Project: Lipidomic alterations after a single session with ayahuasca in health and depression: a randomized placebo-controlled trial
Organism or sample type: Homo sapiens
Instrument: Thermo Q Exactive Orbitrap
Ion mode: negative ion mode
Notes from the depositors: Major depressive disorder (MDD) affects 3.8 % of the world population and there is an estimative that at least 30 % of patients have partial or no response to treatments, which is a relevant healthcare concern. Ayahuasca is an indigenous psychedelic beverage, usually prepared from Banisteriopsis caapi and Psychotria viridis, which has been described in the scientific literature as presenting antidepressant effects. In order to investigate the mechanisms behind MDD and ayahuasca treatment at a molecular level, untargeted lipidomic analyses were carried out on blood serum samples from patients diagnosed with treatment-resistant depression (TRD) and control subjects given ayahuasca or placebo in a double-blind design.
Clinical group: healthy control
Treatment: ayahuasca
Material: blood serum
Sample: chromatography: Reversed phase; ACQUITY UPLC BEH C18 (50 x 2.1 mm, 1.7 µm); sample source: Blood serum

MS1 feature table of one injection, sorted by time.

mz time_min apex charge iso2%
199.0524 0.07 8.7e4 - -
183.0045 0.09 9.0e4 - -
253.9778 0.10 8.4e4 - -
363.0427 0.12 7.3e4 - -
131.0349 0.13 9.3e4 - -
126.9956 0.13 8.3e4 - -
339.3264 0.14 8.5e4 - -
208.9449 0.15 2.6e5 - -
408.8691 0.15 2.3e5 - -
465.4308 0.15 1.4e5 - -
213.0769 0.15 1.1e5 - -
330.8418 0.15 1.1e5 - -
217.0349 0.15 9.6e4 - -
138.9706 0.15 9.2e4 - -
208.0155 0.15 8.4e4 - -
330.8923 0.17 3.0e5 - -
216.9093 0.17 2.8e5 - -
174.9373 0.17 2.2e5 - -
191.0196 0.17 2.0e5 - -
252.9242 0.17 1.7e5 - -
428.8764 0.17 1.3e5 - -
297.2798 0.17 1.1e5 - -
209.0149 0.17 1.1e5 - -
315.1812 0.17 8.3e4 - -
203.0195 0.17 8.1e4 - -
223.0283 0.17 7.9e4 - -
369.3006 0.17 7.6e4 - -
249.0613 0.17 7.6e4 - -
340.9304 0.18 3.8e5 - -
418.9078 0.18 2.2e5 - -
163.0248 0.18 2.2e5 - -
262.9532 0.18 1.7e5 - -
147.9465 0.18 1.1e5 - -
115.0036 0.18 1.0e5 - -
271.9250 0.18 9.4e4 - -
149.0607 0.18 8.4e4 - -
272.9220 0.18 8.4e4 - -
154.9186 0.18 8.1e4 - -
125.9907 0.18 8.0e4 - -
504.8573 0.19 1.4e5 - -
117.0193 0.19 1.0e5 - -
212.8347 0.20 2.0e5 - -
412.8406 0.20 1.5e5 - -
334.8635 0.20 1.4e5 - -
229.1444 0.20 1.1e5 - -
208.8557 0.20 1.0e5 - -
373.1864 0.20 1.0e5 - -
431.2285 0.20 8.8e4 - -
275.1502 0.20 7.9e4 - -
333.1554 0.20 7.6e4 - -
175.0975 0.21 1.0e5 - -
113.0608 0.21 8.4e4 - -
134.8946 0.22 4.4e5 - -
116.9345 0.22 9.2e4 - -
283.9708 0.22 8.3e4 - -
417.3219 0.22 8.2e4 - -
125.9001 0.24 2.8e5 - -
255.1236 0.24 8.8e4 - -
379.0546 0.24 8.7e4 - -
410.8343 0.24 8.4e4 - -
168.0302 0.24 8.4e4 - -
136.8916 0.25 1.6e5 - -
225.7959 0.25 1.1e5 - -
143.0350 0.25 9.0e4 - -
490.9574 0.25 8.6e4 - -
401.2178 0.25 8.5e4 - -
173.8288 0.25 7.4e4 - -
195.9058 0.26 2.9e5 - -
311.2955 0.26 1.4e5 - -
199.0527 0.26 9.4e4 - -
301.1655 0.26 8.0e4 - -
135.8947 0.26 7.3e4 - -
192.9112 0.27 1.2e5 - -
229.0716 0.27 9.1e4 - -
295.8877 0.28 1.4e5 - -
312.7312 0.28 1.0e5 - -
294.8957 0.28 8.3e4 - -
213.1132 0.28 7.2e4 - -
502.8333 0.30 2.1e5 - -
521.8433 0.30 2.1e5 - -
215.0563 0.30 9.1e4 - -
415.2334 0.30 7.7e4 - -
286.8987 0.31 1.4e5 - -
427.8522 0.31 1.2e5 - -
375.1657 0.31 1.1e5 - -
201.0406 0.31 8.8e4 - -
310.9565 0.31 8.3e4 - -
257.1761 0.31 8.0e4 - -
349.8750 0.32 2.1e5 - -
112.0015 0.32 9.2e4 - -
418.9811 0.32 7.6e4 - -
168.9993 0.33 1.1e5 - -
573.8045 0.33 1.0e5 - -
271.2282 0.33 9.0e4 - -
600.8181 0.33 8.5e4 - -
329.9585 0.35 1.8e5 - -
350.8724 0.35 1.4e5 - -
218.9633 0.35 1.2e5 - -
503.0304 0.35 1.1e5 - -
312.9066 0.35 1.1e5 - -
